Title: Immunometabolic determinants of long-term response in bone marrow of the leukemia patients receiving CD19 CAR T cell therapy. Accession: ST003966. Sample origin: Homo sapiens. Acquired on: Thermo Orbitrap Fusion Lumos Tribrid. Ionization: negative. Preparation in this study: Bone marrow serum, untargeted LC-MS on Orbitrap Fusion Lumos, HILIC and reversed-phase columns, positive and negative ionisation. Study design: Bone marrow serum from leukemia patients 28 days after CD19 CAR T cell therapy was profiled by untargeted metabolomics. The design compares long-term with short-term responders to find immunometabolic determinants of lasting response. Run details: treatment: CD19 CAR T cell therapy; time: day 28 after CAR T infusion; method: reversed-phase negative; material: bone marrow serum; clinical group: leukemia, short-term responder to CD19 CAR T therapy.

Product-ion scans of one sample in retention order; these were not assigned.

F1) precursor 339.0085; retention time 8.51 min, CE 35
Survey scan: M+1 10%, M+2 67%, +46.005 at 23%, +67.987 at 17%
(68.9953 40%),(92.9951 37%),(94.9944 100%),(112.9850 46%),(116.9951 51%),(128.9957 24%),(132.9900 30%),(144.9903 31%),(166.9918 28%),(194.9864 23%)

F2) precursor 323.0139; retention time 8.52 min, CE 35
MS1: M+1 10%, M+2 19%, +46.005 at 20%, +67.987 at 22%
(68.9954 9%),(92.9952 15%),(102.9329 15%),(116.9954 10%),(128.9952 24%),(146.9606 15%),(178.9917 100%),(192.9885 11%),(198.9980 62%),(219.0041 33%)

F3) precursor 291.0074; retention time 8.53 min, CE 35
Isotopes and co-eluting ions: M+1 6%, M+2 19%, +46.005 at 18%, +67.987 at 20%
(68.9953 9%),(92.9952 16%),(100.9330 14%),(116.9951 75%),(166.9917 70%),(182.9869 5%),(186.9979 100%),(202.9921 5%),(204.9887 5%),(207.0040 20%)

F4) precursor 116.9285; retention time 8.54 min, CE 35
(73.0290 2%),(99.9252 100%),(116.9278 59%)

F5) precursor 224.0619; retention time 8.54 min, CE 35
(79.9569 5%),(96.9595 100%),(224.0607 4%)

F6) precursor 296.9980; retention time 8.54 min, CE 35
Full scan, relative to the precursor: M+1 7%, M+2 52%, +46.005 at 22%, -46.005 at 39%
(57.0341 7%),(68.9953 100%),(80.9953 9%),(92.9951 18%),(94.9944 67%),(112.9849 83%),(116.9951 15%),(140.9952 12%),(142.9919 9%),(144.9910 29%)

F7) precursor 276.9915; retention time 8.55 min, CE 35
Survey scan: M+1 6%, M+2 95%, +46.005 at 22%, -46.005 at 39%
(68.9953 9%),(70.9934 7%),(92.9952 18%),(116.9952 9%),(128.9958 7%),(140.9951 21%),(161.0013 8%),(188.9964 9%),(192.9885 100%),(212.9946 8%)

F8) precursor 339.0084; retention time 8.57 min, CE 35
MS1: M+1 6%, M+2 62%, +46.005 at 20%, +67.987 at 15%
(68.9953 72%),(92.9952 51%),(94.9943 97%),(112.9850 87%),(116.9951 100%),(128.9958 42%),(144.9902 51%),(166.9918 45%),(182.9865 37%),(194.9868 37%)

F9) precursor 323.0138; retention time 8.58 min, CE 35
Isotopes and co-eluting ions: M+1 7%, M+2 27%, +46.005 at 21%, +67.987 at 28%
(68.9953 15%),(92.9952 17%),(102.9329 13%),(128.9952 21%),(146.9603 21%),(169.0078 10%),(174.9554 11%),(178.9918 100%),(198.9979 77%),(219.0042 31%)

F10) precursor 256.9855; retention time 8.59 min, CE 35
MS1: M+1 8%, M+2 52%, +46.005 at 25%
(92.9952 100%),(104.9951 16%),(108.9900 88%),(116.9279 37%),(130.9919 24%),(140.9951 14%),(142.9919 34%),(158.9867 11%),(170.9867 22%),(192.9884 15%)

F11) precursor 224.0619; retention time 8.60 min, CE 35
(79.9569 5%),(96.9595 100%),(224.0608 3%)

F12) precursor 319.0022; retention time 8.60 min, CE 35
(92.9952 44%),(116.9951 100%),(128.9952 70%),(136.8938 28%),(155.0107 37%),(166.9918 88%),(182.9865 28%),(190.9917 30%),(194.9865 79%),(214.9926 65%)

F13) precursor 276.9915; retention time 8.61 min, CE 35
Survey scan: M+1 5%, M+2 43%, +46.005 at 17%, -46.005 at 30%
(68.9953 29%),(92.9952 20%),(111.0056 44%),(136.9849 9%),(140.9949 21%),(142.9921 9%),(162.9980 13%),(188.9963 9%),(192.9885 100%),(212.9949 8%)

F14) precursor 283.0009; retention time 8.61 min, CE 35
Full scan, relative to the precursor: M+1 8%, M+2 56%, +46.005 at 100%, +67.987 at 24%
(68.9953 35%),(92.9952 28%),(116.9951 100%),(128.9951 80%),(132.9900 45%),(156.9899 41%),(166.9918 80%),(178.9920 35%),(194.9865 59%),(222.9814 37%)

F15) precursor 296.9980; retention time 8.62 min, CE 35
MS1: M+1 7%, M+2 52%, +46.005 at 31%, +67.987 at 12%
(68.9953 100%),(92.9952 28%),(94.9941 6%),(112.9850 90%),(116.9951 8%),(128.9959 9%),(140.9951 8%),(142.9919 18%),(162.9980 67%),(188.9959 5%)

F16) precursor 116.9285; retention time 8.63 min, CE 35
(73.0290 3%),(99.9252 100%),(116.9279 58%)

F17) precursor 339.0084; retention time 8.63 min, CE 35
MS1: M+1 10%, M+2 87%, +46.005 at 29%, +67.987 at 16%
(68.9953 64%),(92.9952 64%),(94.9943 82%),(112.9849 95%),(116.9952 100%),(128.9957 47%),(144.9901 66%),(154.9919 44%),(166.9917 59%),(194.9868 58%)

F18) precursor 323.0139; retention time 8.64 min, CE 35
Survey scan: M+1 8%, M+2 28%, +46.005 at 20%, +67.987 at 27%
(68.9953 19%),(92.9952 21%),(102.9330 13%),(112.9849 14%),(116.9951 10%),(128.9952 17%),(146.9603 13%),(178.9917 100%),(198.9979 63%),(219.0041 24%)

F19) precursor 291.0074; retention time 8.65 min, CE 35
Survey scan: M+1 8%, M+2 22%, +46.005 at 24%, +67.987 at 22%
(68.9953 12%),(92.9952 22%),(100.9330 13%),(108.9900 12%),(116.9951 89%),(154.9918 14%),(166.9917 83%),(174.9979 11%),(186.9979 100%),(207.0038 20%)

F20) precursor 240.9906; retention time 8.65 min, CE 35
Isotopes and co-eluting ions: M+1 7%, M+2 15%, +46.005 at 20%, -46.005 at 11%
(68.9953 8%),(92.9952 6%),(104.9952 6%),(108.9900 5%),(116.9952 5%),(137.0012 2%),(152.9952 2%),(154.9918 100%),(192.9885 16%),(220.9834 13%)

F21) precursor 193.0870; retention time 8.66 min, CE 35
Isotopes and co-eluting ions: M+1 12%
(44.9977 38%),(86.9493 19%),(91.9310 7%),(93.9466 7%),(102.9329 100%),(103.9308 19%),(104.9953 7%),(116.9954 8%),(130.9390 19%),(193.0860 74%)

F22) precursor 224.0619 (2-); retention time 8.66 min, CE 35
(79.9570 3%),(96.9597 100%),(149.6075 2%),(149.6173 4%),(149.6272 3%),(149.6369 2%),(177.9027 3%),(204.9893 2%),(224.0614 55%),(351.1636 7%)

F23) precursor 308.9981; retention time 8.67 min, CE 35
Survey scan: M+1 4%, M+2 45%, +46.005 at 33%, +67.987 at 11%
(68.9953 9%),(92.9952 11%),(116.9951 14%),(128.9960 11%),(152.9956 14%),(154.9917 17%),(204.9883 100%),(224.9948 26%),(248.9969 8%),(268.9837 8%)

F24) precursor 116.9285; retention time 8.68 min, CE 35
(73.0290 2%),(99.9252 100%),(116.9279 58%)

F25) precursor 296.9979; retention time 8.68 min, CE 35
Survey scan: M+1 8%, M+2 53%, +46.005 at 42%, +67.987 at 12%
(68.9953 100%),(92.9952 13%),(112.9849 86%),(116.9951 8%),(132.9901 4%),(140.9951 8%),(142.9919 6%),(162.9982 12%),(228.9890 5%),(256.9838 6%)

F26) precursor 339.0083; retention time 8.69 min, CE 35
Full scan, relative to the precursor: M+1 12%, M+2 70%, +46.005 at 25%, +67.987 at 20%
(68.9953 64%),(92.9952 63%),(94.9941 58%),(112.9849 76%),(116.9951 100%),(128.9957 54%),(144.9900 41%),(166.9920 42%),(182.9867 45%),(194.9865 40%)

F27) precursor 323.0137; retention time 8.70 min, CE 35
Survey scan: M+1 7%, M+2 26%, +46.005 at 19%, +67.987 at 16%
(68.9953 16%),(92.9952 21%),(112.9850 14%),(128.9953 20%),(146.9604 15%),(174.9552 11%),(178.9917 100%),(194.9868 12%),(198.9978 68%),(219.0040 36%)

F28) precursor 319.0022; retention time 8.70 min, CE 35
(68.9953 33%),(92.9951 32%),(112.9850 31%),(116.9951 100%),(128.9953 49%),(155.0107 24%),(166.9917 67%),(182.9865 30%),(194.9866 49%),(214.9925 50%)

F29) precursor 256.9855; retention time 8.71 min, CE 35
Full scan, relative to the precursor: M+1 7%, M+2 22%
(92.9952 100%),(140.9961 8%),(142.9918 4%),(208.9832 3%),(236.9781 2%)

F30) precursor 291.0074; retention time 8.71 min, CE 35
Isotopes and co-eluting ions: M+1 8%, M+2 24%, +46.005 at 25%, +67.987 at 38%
(68.9953 16%),(92.9952 39%),(100.9330 23%),(108.9900 30%),(116.9951 92%),(128.9960 14%),(154.9918 14%),(166.9917 73%),(186.9978 100%),(207.0040 20%)

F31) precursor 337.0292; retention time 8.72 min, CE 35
(68.9953 33%),(78.9585 56%),(96.9691 100%),(112.9850 23%),(116.9951 51%),(152.9953 26%),(166.9919 35%),(173.0011 71%),(193.0073 70%),(213.0134 51%)

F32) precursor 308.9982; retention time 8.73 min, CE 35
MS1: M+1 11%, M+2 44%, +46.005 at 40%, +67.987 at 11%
(68.9953 12%),(92.9954 9%),(112.9852 7%),(116.9951 12%),(128.9954 7%),(130.9919 8%),(152.9957 8%),(154.9919 20%),(204.9884 100%),(224.9948 28%)

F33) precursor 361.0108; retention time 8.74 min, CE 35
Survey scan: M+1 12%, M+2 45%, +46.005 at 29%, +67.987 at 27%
(68.9953 75%),(92.9952 37%),(94.9944 35%),(112.9850 100%),(116.9952 15%),(132.9901 10%),(144.9906 23%),(176.9969 21%),(186.9978 9%),(216.9892 14%)

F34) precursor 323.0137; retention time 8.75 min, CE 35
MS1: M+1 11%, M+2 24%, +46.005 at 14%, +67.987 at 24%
(68.9953 14%),(92.9952 19%),(102.9329 12%),(104.9951 12%),(128.9953 19%),(146.9605 14%),(166.9918 13%),(178.9917 100%),(198.9978 60%),(219.0040 36%)

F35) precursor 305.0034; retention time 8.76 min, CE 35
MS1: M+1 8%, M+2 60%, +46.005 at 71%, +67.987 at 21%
(116.9951 30%),(128.9951 34%),(140.9951 47%),(154.9918 76%),(161.0013 45%),(178.9918 100%),(181.0074 52%),(216.9882 89%),(244.9833 61%),(264.9897 28%)

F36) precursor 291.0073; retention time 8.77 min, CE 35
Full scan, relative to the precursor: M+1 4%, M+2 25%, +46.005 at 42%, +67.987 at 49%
(92.9952 50%),(100.9330 29%),(108.9900 24%),(116.9951 73%),(154.9921 14%),(166.9917 88%),(186.9979 100%),(202.9918 14%),(204.9883 15%),(207.0038 19%)

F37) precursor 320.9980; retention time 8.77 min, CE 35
(78.9586 100%),(92.9952 12%),(96.9691 43%),(116.9951 30%),(128.9953 10%),(144.9899 11%),(157.0075 10%),(166.9918 14%),(170.9867 10%),(216.9883 11%)

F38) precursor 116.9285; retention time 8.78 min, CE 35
(99.9252 100%),(116.9279 60%)

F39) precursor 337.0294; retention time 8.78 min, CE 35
(96.9691 83%),(116.9951 71%),(132.9900 54%),(152.9953 45%),(154.9918 42%),(166.9920 55%),(173.0012 100%),(193.0073 97%),(213.0135 64%),(232.9834 39%)

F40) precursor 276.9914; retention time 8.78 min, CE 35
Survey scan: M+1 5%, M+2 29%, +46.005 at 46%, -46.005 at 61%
(68.9954 13%),(92.9952 33%),(116.9952 15%),(140.9951 20%),(142.9920 11%),(161.0012 10%),(162.9981 12%),(168.9896 11%),(188.9957 12%),(192.9884 100%)

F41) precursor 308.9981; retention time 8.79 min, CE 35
(59.0134 100%),(68.9953 6%),(92.9952 6%),(116.9951 4%),(154.9917 6%),(167.0858 68%),(200.9960 3%),(204.9883 46%),(224.9947 13%),(241.0860 47%)

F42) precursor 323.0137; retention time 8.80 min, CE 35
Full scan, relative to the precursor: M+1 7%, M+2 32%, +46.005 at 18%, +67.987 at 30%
(78.9585 17%),(92.9952 22%),(116.9951 15%),(128.9952 21%),(166.9918 18%),(178.9917 100%),(194.9864 14%),(198.9978 89%),(216.9884 19%),(219.0040 34%)

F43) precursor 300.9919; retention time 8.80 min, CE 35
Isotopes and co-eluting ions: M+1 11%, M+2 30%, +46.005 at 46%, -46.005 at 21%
(92.9952 12%),(116.9951 100%),(128.9951 20%),(132.9900 30%),(144.9899 13%),(166.9918 19%),(176.9962 17%),(194.9866 14%),(216.9885 16%),(232.9835 13%)

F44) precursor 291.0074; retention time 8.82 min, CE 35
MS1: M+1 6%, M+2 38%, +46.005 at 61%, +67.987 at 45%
(92.9952 42%),(100.9330 21%),(108.9902 12%),(116.9951 80%),(154.9919 33%),(166.9917 78%),(186.9979 100%),(202.9919 15%),(207.0038 25%),(230.9871 13%)

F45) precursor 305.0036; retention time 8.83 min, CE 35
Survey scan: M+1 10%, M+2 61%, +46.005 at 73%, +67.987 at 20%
(92.9952 25%),(116.9951 27%),(128.9951 31%),(140.9951 25%),(154.9919 65%),(161.0013 28%),(178.9918 100%),(181.0074 34%),(216.9883 79%),(244.9832 48%)

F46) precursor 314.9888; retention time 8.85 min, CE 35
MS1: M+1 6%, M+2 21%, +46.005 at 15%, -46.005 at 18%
(68.9953 95%),(112.9849 100%),(116.9951 2%),(130.9918 4%),(140.9950 4%),(178.9918 3%),(190.9917 2%)

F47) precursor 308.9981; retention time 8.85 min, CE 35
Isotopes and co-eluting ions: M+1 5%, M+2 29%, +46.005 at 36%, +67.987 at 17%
(68.9953 14%),(92.9952 12%),(99.0082 11%),(112.9849 8%),(116.9951 9%),(154.9918 17%),(200.9960 7%),(204.9883 100%),(224.9947 22%),(240.9882 7%)

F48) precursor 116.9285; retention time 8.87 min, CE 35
(99.9252 100%),(116.9279 56%)

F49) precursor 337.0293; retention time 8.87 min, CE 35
(68.9953 45%),(116.9952 89%),(132.9900 44%),(154.9917 47%),(166.9918 52%),(173.0011 81%),(193.0073 100%),(213.0135 70%),(228.9886 45%),(256.9836 51%)

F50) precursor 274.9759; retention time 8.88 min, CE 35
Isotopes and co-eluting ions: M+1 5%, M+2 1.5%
(68.9953 12%),(92.9952 100%),(108.9901 4%),(120.9900 2%),(130.9919 30%),(140.9952 3%),(142.9917 4%),(158.9867 30%),(174.9815 3%),(274.9748 6%)

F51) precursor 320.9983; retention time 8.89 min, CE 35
(78.9585 100%),(92.9951 18%),(96.9690 43%),(102.9995 12%),(116.9277 7%),(116.9951 16%),(128.9954 8%),(132.9899 7%),(166.9918 10%),(216.9883 11%)

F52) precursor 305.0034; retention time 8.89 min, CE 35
(92.9951 29%),(116.9951 25%),(128.9952 34%),(140.9950 28%),(154.9918 89%),(161.0014 35%),(178.9917 100%),(181.0074 35%),(216.9885 96%),(244.9832 67%)

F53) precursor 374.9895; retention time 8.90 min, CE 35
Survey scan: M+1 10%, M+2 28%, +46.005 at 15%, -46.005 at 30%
(68.9953 75%),(70.9934 30%),(92.9952 61%),(94.9945 42%),(108.9901 27%),(112.9850 100%),(128.9961 30%),(144.9911 59%),(154.9919 46%),(192.9885 29%)

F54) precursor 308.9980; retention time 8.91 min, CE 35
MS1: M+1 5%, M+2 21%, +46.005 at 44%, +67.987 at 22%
(63.9620 6%),(68.9953 6%),(80.9647 44%),(90.9854 100%),(92.9952 17%),(116.9951 9%),(154.9917 11%),(178.9647 10%),(204.9883 70%),(224.9947 11%)

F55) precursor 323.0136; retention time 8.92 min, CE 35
(92.9952 32%),(116.9951 26%),(128.9952 15%),(146.9604 14%),(166.9917 23%),(178.9917 100%),(198.9978 77%),(216.9883 44%),(219.0041 29%),(282.9799 18%)

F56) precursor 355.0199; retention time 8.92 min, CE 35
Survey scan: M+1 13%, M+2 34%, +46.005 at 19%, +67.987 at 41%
(92.9951 20%),(112.9849 17%),(116.9952 14%),(140.9950 27%),(154.9919 15%),(178.9919 18%),(190.9917 83%),(204.9890 13%),(210.9977 100%),(231.0040 56%)

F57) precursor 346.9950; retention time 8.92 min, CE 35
(68.9953 54%),(112.9850 71%),(116.9952 10%),(130.9919 100%),(144.9910 21%),(183.0052 10%),(194.9874 17%),(203.0116 11%),(218.9865 10%),(222.9983 10%)

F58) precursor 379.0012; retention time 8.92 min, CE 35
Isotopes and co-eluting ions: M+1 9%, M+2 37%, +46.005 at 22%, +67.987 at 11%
(68.9953 76%),(92.9952 9%),(94.9944 11%),(112.9850 100%),(130.9919 18%),(142.9920 11%),(144.9910 12%),(182.9866 12%),(202.9924 10%),(204.9885 8%)

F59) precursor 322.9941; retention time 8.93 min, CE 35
(68.9952 17%),(92.9952 37%),(102.9329 15%),(116.9951 24%),(128.9952 15%),(166.9917 23%),(178.9917 100%),(198.9978 80%),(216.9881 40%),(219.0038 47%)

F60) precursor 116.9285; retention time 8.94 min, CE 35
(99.9252 100%),(116.9279 58%)

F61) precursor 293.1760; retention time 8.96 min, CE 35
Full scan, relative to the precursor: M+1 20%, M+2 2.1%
(59.0134 3%),(71.0134 17%),(92.9952 3%),(177.0913 6%),(192.1146 9%),(205.1224 7%),(220.1458 48%),(221.1536 100%),(236.1044 46%),(293.1749 3%)

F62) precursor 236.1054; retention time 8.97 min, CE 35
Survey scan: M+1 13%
(44.9977 12%),(57.9507 15%),(58.9585 14%),(101.9404 100%),(102.9482 28%),(145.9300 21%),(148.0522 6%),(177.0912 17%),(192.1147 10%),(236.1043 13%)

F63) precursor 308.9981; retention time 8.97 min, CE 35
(63.9620 9%),(64.9698 3%),(71.0134 2%),(80.9647 50%),(90.9854 100%),(127.1121 2%),(178.9647 11%),(204.9884 7%)

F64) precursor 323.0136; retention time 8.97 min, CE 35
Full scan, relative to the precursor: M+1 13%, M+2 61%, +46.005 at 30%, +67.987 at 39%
(92.9952 33%),(116.9950 21%),(146.9605 22%),(154.9918 19%),(166.9918 21%),(178.9917 100%),(198.9979 71%),(214.9919 15%),(216.9884 33%),(219.0040 45%)

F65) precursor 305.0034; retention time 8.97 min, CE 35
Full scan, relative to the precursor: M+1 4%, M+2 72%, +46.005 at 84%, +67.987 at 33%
(92.9952 36%),(116.9952 25%),(128.9951 28%),(140.9951 26%),(154.9919 97%),(178.9917 100%),(181.0074 32%),(216.9883 75%),(244.9833 51%),(264.9893 27%)

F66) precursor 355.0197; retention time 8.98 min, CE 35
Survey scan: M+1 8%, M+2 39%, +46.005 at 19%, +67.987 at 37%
(92.9952 20%),(140.9951 19%),(178.9919 21%),(190.9917 82%),(204.9887 17%),(210.9977 100%),(228.9886 17%),(231.0040 68%),(251.0101 23%),(266.9857 16%)

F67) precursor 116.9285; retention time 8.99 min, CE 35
(99.9252 100%),(116.9279 56%)

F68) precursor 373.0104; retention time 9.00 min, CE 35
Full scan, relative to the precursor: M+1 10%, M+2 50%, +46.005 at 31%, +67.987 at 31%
(68.9953 26%),(92.9952 23%),(112.9849 40%),(128.9959 23%),(170.9865 25%),(178.9918 40%),(216.9889 22%),(228.9885 100%),(248.9944 58%),(269.0008 26%)

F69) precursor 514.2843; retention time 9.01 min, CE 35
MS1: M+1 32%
(61.9879 4%),(68.9952 8%),(94.9945 6%),(112.9850 16%),(116.9277 8%),(124.0068 4%),(264.9890 3%),(302.9860 3%),(330.9804 4%),(514.2830 100%)

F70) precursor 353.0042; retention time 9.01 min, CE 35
(92.9952 89%),(116.9952 63%),(128.9957 46%),(140.9951 64%),(170.9866 56%),(178.9917 79%),(216.9886 51%),(228.9884 100%),(244.9834 59%),(248.9946 69%)

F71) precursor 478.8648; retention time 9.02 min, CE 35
(94.9944 7%),(112.9850 9%),(116.9279 9%),(126.9043 100%),(147.9205 6%),(246.9977 8%),(274.9925 10%),(294.9992 9%),(315.0056 6%),(344.8264 39%)

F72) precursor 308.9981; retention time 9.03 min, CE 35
(63.9620 9%),(64.9698 3%),(71.0134 2%),(80.9647 48%),(90.9854 100%),(127.1121 2%),(178.9647 12%),(204.9883 6%)

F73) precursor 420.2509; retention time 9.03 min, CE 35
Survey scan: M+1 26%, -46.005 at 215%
(68.9953 7%),(92.9951 4%),(94.9944 6%),(112.9850 10%),(170.9866 4%),(228.9885 5%),(256.9838 4%),(266.9857 4%),(374.2439 100%),(375.2470 6%)

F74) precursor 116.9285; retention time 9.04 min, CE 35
(73.0290 2%),(99.9252 100%),(116.9279 60%)

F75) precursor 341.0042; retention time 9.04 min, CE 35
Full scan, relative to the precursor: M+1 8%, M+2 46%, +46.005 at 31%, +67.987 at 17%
(92.9952 22%),(102.9329 28%),(112.9850 11%),(116.9951 19%),(128.9960 14%),(164.9958 10%),(166.9918 16%),(170.9868 12%),(216.9883 100%),(236.9946 42%)

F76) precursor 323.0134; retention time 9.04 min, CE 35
(78.9585 38%),(92.9952 32%),(116.9951 28%),(146.9604 22%),(166.9918 23%),(178.9917 100%),(198.9980 58%),(216.9884 59%),(219.0042 34%),(282.9800 24%)

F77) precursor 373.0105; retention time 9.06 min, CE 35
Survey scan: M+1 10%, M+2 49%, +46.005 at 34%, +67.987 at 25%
(68.9953 27%),(92.9952 24%),(112.9849 28%),(116.9952 25%),(178.9918 35%),(216.9885 26%),(228.9885 100%),(244.9832 25%),(248.9948 52%),(269.0005 22%)

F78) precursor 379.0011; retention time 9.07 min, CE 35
(68.9953 67%),(92.9951 27%),(94.9944 27%),(112.9849 100%),(130.9919 35%),(132.9899 35%),(174.9552 30%),(178.9919 25%),(250.9925 27%),(290.9852 24%)

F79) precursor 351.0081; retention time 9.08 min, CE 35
(92.9952 32%),(116.9951 34%),(140.9951 39%),(178.9918 100%),(194.9865 31%),(198.9979 32%),(206.9865 52%),(216.9883 48%),(226.9926 67%),(246.9986 41%)

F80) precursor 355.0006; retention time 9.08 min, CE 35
(92.9953 20%),(108.9901 25%),(116.9953 23%),(154.9921 23%),(178.9922 21%),(190.9922 81%),(210.9983 100%),(228.9890 32%),(231.0046 70%),(266.9864 22%)

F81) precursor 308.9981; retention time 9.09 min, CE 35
(63.9620 9%),(64.9698 4%),(80.9647 47%),(90.9854 100%),(116.9951 3%),(152.0835 3%),(154.9919 3%),(178.9647 12%),(204.9884 22%),(224.9944 4%)

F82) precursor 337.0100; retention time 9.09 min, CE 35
(92.9952 61%),(116.9951 83%),(166.9918 75%),(173.0014 65%),(193.0075 66%),(204.9884 69%),(213.0135 58%),(228.9886 100%),(248.9948 58%),(256.9833 61%)

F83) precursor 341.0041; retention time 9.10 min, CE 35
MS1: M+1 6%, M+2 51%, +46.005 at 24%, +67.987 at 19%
(68.9953 13%),(92.9952 27%),(102.9329 35%),(103.9307 10%),(116.9951 18%),(164.9957 10%),(166.9917 14%),(204.9883 10%),(216.9883 100%),(236.9945 45%)

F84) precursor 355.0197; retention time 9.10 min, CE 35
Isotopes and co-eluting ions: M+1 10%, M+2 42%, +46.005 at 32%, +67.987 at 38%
(92.9952 19%),(108.9901 30%),(116.9951 22%),(154.9918 24%),(178.9919 21%),(190.9917 82%),(210.9978 100%),(228.9886 33%),(231.0041 74%),(266.9851 25%)

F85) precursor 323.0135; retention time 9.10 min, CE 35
(92.9952 72%),(116.9952 52%),(146.9606 42%),(166.9918 25%),(178.9918 100%),(198.9980 64%),(216.9883 86%),(219.0041 51%),(254.9854 22%),(282.9797 37%)

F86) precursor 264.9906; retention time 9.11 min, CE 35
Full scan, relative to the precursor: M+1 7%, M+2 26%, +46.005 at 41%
(68.9953 100%),(78.9585 84%),(96.9599 24%),(99.9252 43%),(112.9850 48%),(116.9952 42%),(128.9949 50%),(178.9919 73%),(216.9886 70%),(244.9831 41%)

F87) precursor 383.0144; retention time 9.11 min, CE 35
(116.9951 50%),(178.9918 39%),(190.9917 78%),(210.9979 49%),(218.9866 70%),(228.9884 40%),(234.9981 40%),(238.9926 100%),(256.9832 35%),(258.9987 56%)

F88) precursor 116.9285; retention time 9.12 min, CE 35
(99.9252 100%),(116.9279 59%)

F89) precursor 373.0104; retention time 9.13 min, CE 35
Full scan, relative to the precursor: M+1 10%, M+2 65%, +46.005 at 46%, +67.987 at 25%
(92.9952 25%),(112.9849 18%),(116.9951 22%),(178.9918 29%),(216.9886 21%),(228.9884 100%),(248.9946 71%),(264.9886 18%),(266.9854 18%),(269.0009 23%)

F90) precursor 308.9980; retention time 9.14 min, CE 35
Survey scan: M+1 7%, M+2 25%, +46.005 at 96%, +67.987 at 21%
(63.9620 7%),(80.9647 53%),(90.9854 100%),(92.9952 9%),(116.9951 8%),(154.9918 10%),(178.9647 9%),(204.9884 77%),(224.9948 16%),(240.9883 9%)

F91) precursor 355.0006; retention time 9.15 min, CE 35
(92.9952 23%),(108.9901 24%),(154.9917 22%),(178.9917 22%),(190.9917 72%),(210.9977 100%),(228.9883 37%),(231.0040 60%),(251.0101 23%),(266.9850 38%)

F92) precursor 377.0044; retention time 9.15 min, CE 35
(68.9952 13%),(78.9585 100%),(92.9951 17%),(152.9960 31%),(164.9956 13%),(185.0014 15%),(202.9919 13%),(233.0021 19%),(240.9881 22%),(268.9830 23%)

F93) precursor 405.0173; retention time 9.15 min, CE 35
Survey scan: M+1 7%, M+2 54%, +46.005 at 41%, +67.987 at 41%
(68.9953 33%),(94.9942 22%),(108.9901 21%),(112.9849 41%),(170.9869 21%),(204.9888 25%),(238.9927 29%),(240.9885 100%),(260.9946 72%),(281.0006 45%)

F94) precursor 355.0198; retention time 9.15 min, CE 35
(68.9953 20%),(92.9952 21%),(116.9951 21%),(154.9919 30%),(190.9917 74%),(210.9978 100%),(228.9882 37%),(231.0040 67%),(266.9851 39%),(294.9800 21%)

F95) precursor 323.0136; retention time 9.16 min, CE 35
(78.9585 100%),(92.9952 44%),(96.9690 51%),(102.9329 20%),(116.9950 21%),(146.9604 22%),(178.9918 75%),(198.9979 59%),(216.9883 44%),(219.0040 30%)

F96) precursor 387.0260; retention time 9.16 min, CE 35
(92.9951 21%),(112.9850 20%),(136.8938 30%),(202.9917 60%),(216.9881 22%),(222.9977 100%),(240.9884 22%),(243.0039 71%),(263.0099 42%),(306.9800 19%)

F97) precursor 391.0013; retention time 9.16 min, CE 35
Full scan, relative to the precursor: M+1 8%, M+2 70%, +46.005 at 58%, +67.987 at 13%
(68.9953 59%),(92.9952 54%),(112.9849 68%),(116.9952 50%),(128.9960 49%),(144.9909 70%),(154.9917 58%),(174.9552 63%),(216.9883 91%),(266.9849 100%)

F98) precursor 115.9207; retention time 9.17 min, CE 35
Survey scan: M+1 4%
(41.9981 3%),(83.9306 2%),(99.9252 100%),(115.9200 49%)

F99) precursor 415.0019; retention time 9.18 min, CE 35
(96.9595 76%),(112.9850 56%),(190.9919 57%),(202.9917 80%),(222.9979 65%),(230.9864 52%),(240.9884 81%),(250.9923 100%),(268.9830 55%),(270.9984 59%)

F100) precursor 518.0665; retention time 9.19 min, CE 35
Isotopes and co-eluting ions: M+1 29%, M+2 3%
(112.9850 3%),(116.9279 2%),(313.0733 2%),(314.0815 8%),(330.0764 100%),(331.0800 4%),(474.0757 6%),(518.0659 3%)
